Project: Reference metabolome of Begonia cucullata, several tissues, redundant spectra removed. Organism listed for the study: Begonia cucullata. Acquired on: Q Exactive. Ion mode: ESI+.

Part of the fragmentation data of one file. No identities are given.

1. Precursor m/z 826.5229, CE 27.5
strong (>30%): 86.0971 184.0734
medium (5-30%): 60.0817 125.0001
weak (<5%): 67.0550 71.0737 81.0705 93.0705 98.9847 104.1075 534.2780

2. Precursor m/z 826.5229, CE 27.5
strong (>30%): 86.0971 184.0734
medium (5-30%): 60.0817 125.0001
weak (<5%): 67.0550 71.0737 81.0705 93.0705 98.9847 104.1075 534.2780

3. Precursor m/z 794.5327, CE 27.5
strong (>30%): 184.0735
medium (5-30%): 60.0817 86.0971 125.0001
weak (<5%): 71.0738 98.9846 104.1074 776.5228

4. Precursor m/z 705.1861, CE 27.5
strong (>30%): 112.8961 705.1851
medium (5-30%): 114.8935 212.8435 543.1324
weak (<5%): 94.9302 116.8915 172.9227 188.8971 196.8781 204.8700 212.8500 231.9391 246.7851

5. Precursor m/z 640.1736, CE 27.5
strong (>30%): 136.0619
medium (5-30%): 268.1042
weak (<5%): 163.0389

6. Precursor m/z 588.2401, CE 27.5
strong (>30%): 160.0507 192.0768
medium (5-30%): 70.0660 181.0493
weak (<5%): 72.0816 84.0452 84.0815 85.0290 86.0972 110.0717 129.1026 132.0558 300.0639

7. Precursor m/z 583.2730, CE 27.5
strong (>30%): 325.1184 583.2693
medium (5-30%): 210.1151 239.1179 269.1288 280.1207 285.1236 299.1391
weak (<5%): 148.0758 225.1021 237.1024 272.1158 301.1186 313.1185

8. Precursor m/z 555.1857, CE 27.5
strong (>30%): 172.0429 423.1435
medium (5-30%): 69.0706 73.0294 101.0425 147.0442 214.0538 261.0904 555.1876
weak (<5%): 85.0292 163.0393 215.0852 244.0645 393.1411

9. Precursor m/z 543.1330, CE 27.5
strong (>30%): 543.1327
medium (5-30%): 381.0794
weak (<5%): 94.9302 96.9280 188.8963 190.8953 196.8690 198.8668 204.8704 206.8692 212.8424 248.9520 340.8285 381.1243

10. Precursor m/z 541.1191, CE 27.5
strong (>30%): 151.0392 181.0496
medium (5-30%): 65.0394
weak (<5%): 67.0550 70.0659 82.0421 84.0816 85.0291 97.0654 108.0209 110.0367 125.0602 142.0264 171.0655

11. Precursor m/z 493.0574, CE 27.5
strong (>30%): 203.0528 365.1057 381.0795
medium (5-30%): 78.9564 150.9407 185.0426
weak (<5%): 60.0476 96.9282 210.9489 228.9596 240.9605 270.9693 312.9796 330.9906

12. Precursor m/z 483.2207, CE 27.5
strong (>30%): 483.2203
weak (<5%): 70.0659 84.0813 321.1678

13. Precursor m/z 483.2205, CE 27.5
strong (>30%): 483.2203
weak (<5%): 55.0551 70.0659 79.0549 84.0816 85.0290 93.0700 95.0863 105.0703 107.0858 119.0859 127.0392 133.1015 321.1670

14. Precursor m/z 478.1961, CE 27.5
strong (>30%): 246.1491
medium (5-30%): 228.1385 237.1437
weak (<5%): 55.0551 61.0293 70.0660 84.0815 85.0291 86.0970 91.0397 97.0291 127.0394 174.1039 219.1332

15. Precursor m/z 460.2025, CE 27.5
strong (>30%): 72.0816 118.0866
medium (5-30%): 55.0552
weak (<5%): 85.0291 127.0394 145.0500 268.9457 294.8102 348.7860

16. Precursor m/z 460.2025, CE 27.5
strong (>30%): 72.0816 118.0866
medium (5-30%): 55.0552
weak (<5%): 85.0291 127.0394 145.0500 268.9457 294.8102 348.7860

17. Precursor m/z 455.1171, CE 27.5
strong (>30%): 112.8962 114.8935 455.1168
medium (5-30%): 94.9303 188.8964 204.8705 246.7846
weak (<5%): 116.8912 188.8268 212.8538 244.7869 248.7814 262.7584 320.7167

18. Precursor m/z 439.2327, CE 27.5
strong (>30%): 55.0551 67.0552 79.0550 81.0705 83.0862 91.0547 93.0705 95.0498 95.0861 105.0704 119.0857 163.1123 275.2006 439.2299

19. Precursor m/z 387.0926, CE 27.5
strong (>30%): 117.0339 145.0286 163.0391 177.0547
medium (5-30%): 70.0659 89.0391 135.0443 149.0599 225.0397
weak (<5%): 71.0843 72.0814 86.0970 178.0581 181.0497

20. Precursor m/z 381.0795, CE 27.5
strong (>30%): 381.0794
medium (5-30%): 70.4204
weak (<5%): 54.1230 64.6341 84.0243 96.8533 118.5324 168.3677 175.4432 208.6284 341.5249

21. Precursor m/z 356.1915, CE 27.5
strong (>30%): 86.0971 132.1020
medium (5-30%): 69.0707
weak (<5%): 110.0714

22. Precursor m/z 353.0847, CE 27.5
strong (>30%): 353.0852
weak (<5%): 74.9105 94.9302 131.0164

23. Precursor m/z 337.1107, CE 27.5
strong (>30%): 62.9825 94.9302 127.0244 145.0350 156.8857 157.0342 173.0298 174.8968 204.8711 217.0192 229.0204 232.9223 247.0293
medium (5-30%): 155.0187

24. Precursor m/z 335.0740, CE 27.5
strong (>30%): 335.0708
weak (<5%): 65.5974 70.8070 70.8105 72.1613 126.9466 180.2536 194.8789

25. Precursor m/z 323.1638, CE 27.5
strong (>30%): 84.0815
medium (5-30%): 164.0741 323.1635
weak (<5%): 69.6638

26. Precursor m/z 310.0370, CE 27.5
strong (>30%): 264.0045 264.0304
medium (5-30%): 101.0090 119.0193 177.0097 180.0076 218.0124 219.0200 221.0183 222.0190 246.0192 263.0287 282.0161 287.0204

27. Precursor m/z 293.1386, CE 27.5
strong (>30%): 55.0552 149.0235
medium (5-30%): 81.0707 120.0812 203.0703 293.1414
weak (<5%): 67.0549 73.0656 86.0970 91.0547 91.0760 93.0705 121.0288 146.1178

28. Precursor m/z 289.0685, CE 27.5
strong (>30%): 289.0648
medium (5-30%): 70.9630 112.0220 127.0387 127.0491

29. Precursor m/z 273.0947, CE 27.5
strong (>30%): 273.0946
weak (<5%): 70.0661 84.0450 85.0290 97.0292 111.0556 143.0192 203.0412

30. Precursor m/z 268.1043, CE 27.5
strong (>30%): 136.0620
medium (5-30%): 268.1041
